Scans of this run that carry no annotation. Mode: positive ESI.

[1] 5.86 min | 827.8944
ProductMz: 124.9991,146.9810,184.0724,185.0757,525.3745,623.5071,644.4724,645.4816,768.4619,769.4747,802.5396,806.5649,807.5710,808.5745,809.5822,810.5898,824.9365
Relative: 2,1,88,10,2,2,3,25,3,24,2,37,43,13,100,8,2

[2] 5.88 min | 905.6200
ProductMz: 341.3047,342.3082,627.5334,628.5359,888.5661
Relative: 4,3,23,100,18

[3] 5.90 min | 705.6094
ProductMz: 124.9997,184.0738,185.0767,186.0778,687.5702,703.3245,703.5773
Relative: 2,100,25,10,3,2,1

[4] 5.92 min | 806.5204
ProductMz: 86.0977,125.0002,184.0732,184.8506,184.8640,184.9598,185.0656,185.1669,502.3278,520.3391,526.3283,544.3384,623.4997,803.9850
Relative: 3,8,100,3,5,8,7,6,2,6,3,2,2,23

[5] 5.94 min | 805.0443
ProductMz: 146.9816,184.0734,185.0766,599.5016,600.5062,621.4850,622.4873,645.4863,745.4760,746.4796,769.4778,781.5591,782.5673,783.5707,784.5767,785.5803,786.5918,802.9741
Relative: 5,100,8,4,4,21,24,3,19,27,3,2,19,5,6,4,2,3

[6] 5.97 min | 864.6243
ProductMz: 184.0733,645.4860,769.4776,806.5698,828.5490,864.6219
Relative: 12,5,4,100,23,21

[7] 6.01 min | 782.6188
ProductMz: 86.0979,125.0002,184.0735,184.8510,184.8653,184.9609,185.0679,185.1669,502.3289,520.3394,599.5023,780.0628
Relative: 2,5,100,2,2,5,3,2,3,4,1,13

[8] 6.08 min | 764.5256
ProductMz: 124.9994,184.0735,185.0765,337.2728,579.5311,623.5021,706.5339,757.5557,764.5304
Relative: 1,27,4,5,2,64,3,46,100

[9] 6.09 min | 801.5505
ProductMz: 184.0726,185.0757,219.1738,337.2726,502.3275,521.3441,579.5344,599.5013,621.5408,623.5002,706.5292,757.5545,764.5235,778.5410,783.5905,784.5219
Relative: 15,1,18,6,3,1,2,1,1,71,3,6,100,2,3,3

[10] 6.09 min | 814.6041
ProductMz: 184.0730,219.1745,478.3285,502.3251,503.3333,623.5031,628.5341,629.5432,673.5181,754.5347,755.5016,756.5508,764.5351,764.5746,783.5912,796.5883,801.5780,806.5654
Relative: 37,3,2,5,2,6,2,3,11,2,2,100,6,2,2,1,40,16

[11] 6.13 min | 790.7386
ProductMz: 161.1319,175.1476,184.0734,368.1893,369.3517,386.3817,387.3640,404.3889,599.5018,649.5181,729.5917,732.5532,740.5356,756.5522,757.5551
Relative: 1,1,22,1,100,2,1,33,41,2,6,46,52,4,3

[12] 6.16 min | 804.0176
ProductMz: 124.9998,184.0741,621.4837,732.5537,745.4797,782.5719,783.5751,784.5750
Relative: 1,71,2,100,2,3,3,2

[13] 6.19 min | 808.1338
ProductMz: 86.0979,125.0002,184.0735,185.0764,186.0780,804.9844,805.9827
Relative: 2,5,100,29,7,2,5

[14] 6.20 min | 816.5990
ProductMz: 124.9994,184.0737,185.0767,186.0776,675.5289,758.5687,781.0537,782.5680,783.5724,784.5732,804.5536,806.5721,807.5704,808.5767,809.5812,810.5845,813.9785,816.5889
Relative: 3,95,14,4,1,8,1,33,30,4,2,7,30,88,7,1,1,100

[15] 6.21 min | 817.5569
ProductMz: 184.0731,185.0757,186.0775,675.5258,758.5676,759.5732,769.4757,782.5696,783.5697,784.5762,785.5767,804.5496,806.5648,807.5734,808.5735,809.5794,810.5939,814.9553
Relative: 97,11,3,4,21,31,4,86,100,49,13,5,24,19,21,12,3,2

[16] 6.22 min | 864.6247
ProductMz: 184.0729,759.5684,782.5646,783.5752,784.5731,785.5812,806.5673,807.5779,816.5854,816.6136,817.5936,828.5469,832.5863,833.5861,834.5615,834.5942,835.5927,864.6168
Relative: 38,16,13,40,35,10,88,8,9,7,100,6,22,41,5,15,17,29

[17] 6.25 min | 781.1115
ProductMz: 124.9997,146.9822,184.0730,185.0760,575.4993,597.4844,598.4880,621.4816,699.5760,717.5883,721.4746,722.4804,745.4727,758.5695,759.5717,760.5724,761.5767,762.5816
Relative: 2,3,100,3,1,3,4,3,3,97,4,8,2,17,10,14,8,2

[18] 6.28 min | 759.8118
ProductMz: 86.0979,125.0001,184.0733,184.8510,184.8642,184.9605,185.0757,496.3386,497.3417,503.3308,576.5045,757.1402
Relative: 3,8,100,3,3,6,31,2,3,1,2,14

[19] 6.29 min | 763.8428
ProductMz: 184.0737,185.0762,186.0777,187.0801,579.5338,623.5014,760.5648,761.5768
Relative: 30,12,10,2,9,38,2,100

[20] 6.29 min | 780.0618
ProductMz: 124.9991,146.9820,184.0731,185.0764,186.0772,575.5020,579.5338,597.4847,623.5041,721.4746,756.1448,758.5681,759.5714,760.5749,761.5764,763.5840,764.5232,764.5636
Relative: 1,2,79,11,3,4,10,12,40,16,1,69,100,50,23,37,22,1

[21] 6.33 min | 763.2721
ProductMz: 184.0733,185.0768,186.0776,187.0807,188.0821,623.5051,760.1354,761.1617,761.5759
Relative: 100,50,55,15,6,3,8,5,12

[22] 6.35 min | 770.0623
ProductMz: 184.0729,253.2519,327.2903,328.2935,579.5342,580.5377,581.5403,597.4863,598.4888,623.5031,721.4762,722.4802,752.5515,753.5560,758.5676,759.5714,760.5813,764.5240
Relative: 18,1,1,2,37,100,76,3,2,57,3,2,5,6,22,17,2,41

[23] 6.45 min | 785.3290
ProductMz: 86.0979,125.0004,184.0737,184.8514,184.8646,184.9610,185.0761,522.3547,523.3578,602.5203,783.0762
Relative: 3,6,100,2,2,5,24,2,2,1,13

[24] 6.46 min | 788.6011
ProductMz: 125.0007,184.0740,185.0771,186.0787,187.0811,784.5869,785.5876,788.5995
Relative: 1,28,9,5,1,1,17,100

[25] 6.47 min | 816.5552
ProductMz: 184.0739,389.3021,550.3324,649.5181,675.5354,758.5672,782.5610,784.5887,790.5754,806.5668,807.5808,808.5833,809.5861
Relative: 35,1,1,19,19,33,1,3,100,1,2,33,2

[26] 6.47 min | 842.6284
ProductMz: 184.0736,659.5002,675.5333,758.5715,759.5754,783.4929,784.5834,790.5708,808.5864,816.5787,832.5793,842.6274
Relative: 29,1,7,10,2,1,89,4,10,16,1,100

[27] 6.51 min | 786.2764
ProductMz: 125.0002,184.0739,185.0769,186.0784,746.5718,784.0684
Relative: 3,100,34,12,4,7

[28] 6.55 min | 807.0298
ProductMz: 124.9994,184.0741,185.0775,623.5023,624.5035,747.4901,748.4974,784.5847,785.5905,786.5906,787.5948,796.5862
Relative: 2,100,3,2,2,2,2,4,2,2,1,51

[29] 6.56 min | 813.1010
ProductMz: 125.0005,184.0741,185.0772,186.0783,187.0816,623.4952,624.5043,784.5893,785.5959,786.5905,796.5888,806.5685,807.5697,807.6311,808.5895,809.5871,810.5895,811.5810
Relative: 3,100,25,18,3,1,2,4,2,2,2,30,70,45,8,2,3,2

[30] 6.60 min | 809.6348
ProductMz: 86.0980,125.0004,184.0734,184.8509,184.8646,184.9606,185.0759,186.2335,496.3396,497.3427,553.3483,626.5222,806.5679,806.9958
Relative: 3,7,100,3,3,6,30,1,2,2,2,2,2,20

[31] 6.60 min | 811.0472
ProductMz: 86.0978,125.0004,184.0740,185.0769,186.0782,796.5859,808.0024,808.5860,809.0046
Relative: 1,3,100,15,4,1,2,1,2

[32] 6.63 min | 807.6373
ProductMz: 125.0002,184.0743,185.0772,624.5027,651.5387,734.5704,748.4969,784.5830,789.6258,792.5915,805.0404,807.6291
Relative: 2,99,3,2,1,1,2,1,1,33,1,100

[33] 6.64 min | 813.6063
ProductMz: 184.0739,185.0767,186.0781,807.5724,807.6342,808.5842,811.0013,813.6127
Relative: 18,4,3,11,6,7,1,100

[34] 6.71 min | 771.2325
ProductMz: 125.0013,184.0743,185.0769,186.0779,599.4992,627.5316,723.5088,760.5853,761.5887,762.5969,763.5902,768.5915
Relative: 1,74,4,2,1,5,1,18,3,3,1,100

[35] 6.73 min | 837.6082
ProductMz: 184.0741,185.0771,186.0783,834.6011,837.6141
Relative: 18,3,2,12,100

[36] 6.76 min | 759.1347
ProductMz: 125.0002,184.0734,185.0760,744.5865,757.1423,757.6202
Relative: 2,100,9,2,1,49

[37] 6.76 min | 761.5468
ProductMz: 86.0979,125.0004,184.0731,184.8510,184.8642,184.9599,185.0754,185.7802,186.1778,496.3378,497.3417,505.3474,578.5211,759.1487,759.5671
Relative: 4,9,100,3,5,8,33,1,1,3,4,2,2,20,3

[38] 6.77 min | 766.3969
ProductMz: 184.0732,185.0760,186.0778,187.0801,577.5215,581.5412,625.5173,761.1529,762.5893,763.5910
Relative: 37,10,7,2,1,1,56,1,4,100

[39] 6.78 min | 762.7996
ProductMz: 86.0980,125.0006,184.0740,185.0768,186.0786,337.2756,700.5269,760.1507
Relative: 2,4,100,47,23,2,4,10

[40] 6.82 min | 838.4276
ProductMz: 184.0736,185.0767,186.0781,794.6061,820.6203
Relative: 100,26,19,10,92

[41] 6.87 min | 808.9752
ProductMz: 124.9997,184.0730,185.0761,186.0768,603.5332,625.5185,626.5192,649.5191,749.5090,750.5064,786.5981,787.6008,788.6064,789.6062,790.6068
Relative: 2,100,5,2,3,6,2,1,8,3,14,18,21,10,1

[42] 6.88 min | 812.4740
ProductMz: 124.9997,184.0729,185.0758,186.0774,810.0023
Relative: 4,100,40,18,12

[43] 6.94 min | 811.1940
ProductMz: 86.0980,125.0005,184.0736,184.8511,184.8652,184.9610,185.0761,186.2041,187.0277,524.3704,525.3752,808.0009,809.0051,809.6306
Relative: 3,7,100,2,2,5,20,1,2,2,2,2,11,1

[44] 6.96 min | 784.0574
ProductMz: 124.9988,184.0737,185.0758,782.0862
Relative: 2,100,6,1

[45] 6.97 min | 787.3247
ProductMz: 86.0980,125.0003,184.0735,184.8511,184.8644,184.9604,185.0758,186.1246,187.1964,502.3290,503.3325,524.3707,525.3739,604.5377,784.0835,784.5843,785.0821
Relative: 3,8,100,2,3,6,25,2,1,1,1,3,3,2,1,1,17

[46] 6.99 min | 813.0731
ProductMz: 86.0979,125.0002,184.0742,185.0770,186.0783,789.6098,810.0110,811.0073
Relative: 1,3,100,17,6,5,2,2

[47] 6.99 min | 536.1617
ProductMz: 147.0651,149.0455,167.0547,221.0889,225.0404,239.0963,281.0523,283.0323,298.1104,299.0624,326.9598,344.9789,359.0290,415.0366,503.0919,503.1102,519.1372,536.1645
Relative: 2,6,18,3,5,7,14,6,2,96,3,18,18,18,6,31,24,100

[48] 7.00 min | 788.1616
ProductMz: 86.0980,125.0003,184.0737,185.0767,186.0782,785.0764,786.0781,786.5982
Relative: 2,5,100,25,6,2,3,6

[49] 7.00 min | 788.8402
ProductMz: 125.0001,184.0737,185.0766,186.0783,786.0807
Relative: 4,100,40,18,9

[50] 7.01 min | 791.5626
ProductMz: 124.9999,184.0740,185.0771,186.0783,187.0812,525.3721,605.5438,611.5797,629.5898,788.6053,789.6030
Relative: 2,74,29,14,2,1,1,1,1,100,2

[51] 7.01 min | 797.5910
ProductMz: 184.0733,185.0763,186.0766,502.3295,603.5326,625.5146,628.5368,629.5876,656.5657,749.5093,750.5104,786.5997,787.6077,788.6038,789.6073,790.6091,791.5415,791.6155
Relative: 100,8,4,4,4,9,8,2,3,14,3,96,27,30,3,7,5,92

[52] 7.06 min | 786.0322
ProductMz: 86.0983,125.0007,184.0740,184.8516,184.8643,184.9610,185.0667,185.1675,502.3299,506.3600,520.3405,524.3718,603.5344,784.0823
Relative: 3,7,100,3,4,8,6,5,3,2,1,6,2,22

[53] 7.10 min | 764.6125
ProductMz: 184.0732,185.0758,186.0772,361.2700,364.2608,369.3540,387.2892,389.3048,579.5318,603.5325,611.5382,623.5340,744.5466,744.5833,752.5572,762.1716,764.6140
Relative: 22,1,1,1,1,1,1,4,11,2,27,2,1,1,30,1,100

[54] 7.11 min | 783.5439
ProductMz: 184.0732,185.0760,579.5338,628.5365,764.6148,781.0714
Relative: 100,12,5,3,52,3

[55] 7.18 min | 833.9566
ProductMz: 184.0739,185.0763,629.5530,650.5187,651.5336,775.5276,800.6169,810.6023,812.6179,813.6193,814.6241,831.9234
Relative: 58,2,1,1,7,6,100,1,28,33,9,1

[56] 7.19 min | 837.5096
ProductMz: 86.0982,125.0006,184.0738,184.8517,184.8651,184.9612,185.0764,524.3711,525.3751,654.5522,834.9383
Relative: 2,6,100,2,2,5,27,2,2,2,19

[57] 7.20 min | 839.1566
ProductMz: 125.0005,184.0746,185.0773,186.0789,836.9423,837.6220
Relative: 3,100,24,10,3,17

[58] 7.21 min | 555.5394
ProductMz: 253.2723,254.2765,255.2860,264.2694,265.2719,266.2756,267.2798,282.2816,283.2837,284.2884,285.2872,370.3610,507.5175,519.5237,535.5315,536.5252,537.5349,555.5435
Relative: 3,3,2,18,32,24,9,4,3,5,2,2,3,5,7,2,100,16

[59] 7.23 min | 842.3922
ProductMz: 184.0738,185.0768,186.0782,783.5292,837.6263,838.6237
Relative: 35,9,4,1,1,100

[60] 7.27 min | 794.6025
ProductMz: 184.0737,653.5504,785.5839,785.6527,794.5928
Relative: 17,58,1,8,100

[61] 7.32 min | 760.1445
ProductMz: 184.0744,185.0771,579.5355,758.1542
Relative: 100,4,44,2

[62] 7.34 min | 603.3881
ProductMz: 143.0158,161.0301,329.2142,347.2308,515.4124,515.4579,532.4083,532.4393,532.4684
Relative: 15,1,36,3,100,3,3,18,2

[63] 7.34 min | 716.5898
ProductMz: 124.9994,184.0728,322.2343,329.2141,329.2365,339.2251,343.3857,369.3506,506.3559,507.3614,515.4130,515.4531,515.6260,530.7251,532.4382,532.4668,716.5942
Relative: 1,42,1,10,1,1,1,1,3,2,38,1,1,1,5,1,100

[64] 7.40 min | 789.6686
ProductMz: 86.0984,125.0009,184.0740,184.8522,184.8649,184.9613,185.0765,524.3731,525.3757,606.5538,787.0930
Relative: 3,7,100,3,3,7,33,2,4,2,19

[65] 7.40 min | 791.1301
ProductMz: 125.0001,184.0743,185.0772,186.0784,788.0922,789.0957,789.6198
Relative: 3,100,28,13,1,2,7

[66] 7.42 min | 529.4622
ProductMz: 57.0729,161.0971,167.0658,179.1064,203.1247,217.1808,219.1693,219.1811,219.1928,235.1681,259.1729,487.4464,487.4633,529.4603
Relative: 2,15,2,1,3,4,9,4,2,21,3,4,11,100

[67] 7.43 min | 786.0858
ProductMz: 124.9997,184.0739,185.0764,264.2692,576.5712,615.5623,738.6243,756.5810,767.6421,768.6443,784.0893
Relative: 2,100,4,2,2,2,5,2,1,1,3

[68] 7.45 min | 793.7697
ProductMz: 184.0737,185.0770,186.0783,187.0817,652.5709,791.6251
Relative: 21,7,6,1,1,100

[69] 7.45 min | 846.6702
ProductMz: 184.0735,788.6172,791.6251,793.6300,794.6053,846.6653
Relative: 14,100,5,10,1,26

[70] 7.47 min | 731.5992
ProductMz: 306.2794,589.5558,590.5596
Relative: 2,93,100

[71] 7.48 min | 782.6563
ProductMz: 184.0736,236.2382,252.2688,262.2534,264.2682,282.2798,572.5778,584.5753,586.5892,602.5869,605.5500,620.5972,640.5725,641.5797,746.5759,764.6400
Relative: 52,2,2,6,22,2,2,13,2,45,35,6,2,11,29,100

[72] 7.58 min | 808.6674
ProductMz: 184.0733,262.2534,264.2693,280.2637,598.5889,603.5345,610.5911,612.6079,625.5161,628.6011,646.6137,667.5735,749.5088,790.6552,804.6279,805.9880,808.6592
Relative: 41,15,10,2,2,2,13,2,7,47,7,3,8,100,20,1,45

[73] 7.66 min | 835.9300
ProductMz: 146.9815,184.0733,185.0761,631.5632,639.5894,652.5303,652.6027,653.5502,763.5837,776.5302,776.5942,777.5397,777.6122,810.5987,814.6331,815.6316,822.6382,833.9315
Relative: 2,63,3,4,1,2,2,14,3,2,3,18,2,2,3,1,100,1

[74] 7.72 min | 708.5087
ProductMz: 337.2749,339.2900,383.1439,435.2986,439.2068,495.2650,551.3301,567.5680,575.5051,593.5530,601.5195,607.3917,619.5339,636.5544,663.4553,667.2331,685.4381,708.5132
Relative: 12,16,2,1,4,16,24,8,2,1,40,31,9,19,67,1,45,100

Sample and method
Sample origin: Mus musculus
Preparation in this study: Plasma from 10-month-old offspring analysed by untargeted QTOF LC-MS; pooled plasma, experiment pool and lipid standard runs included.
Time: 10 months
Treatment: maternal Western high-fat diet, no BPA
Material: plasma
Project: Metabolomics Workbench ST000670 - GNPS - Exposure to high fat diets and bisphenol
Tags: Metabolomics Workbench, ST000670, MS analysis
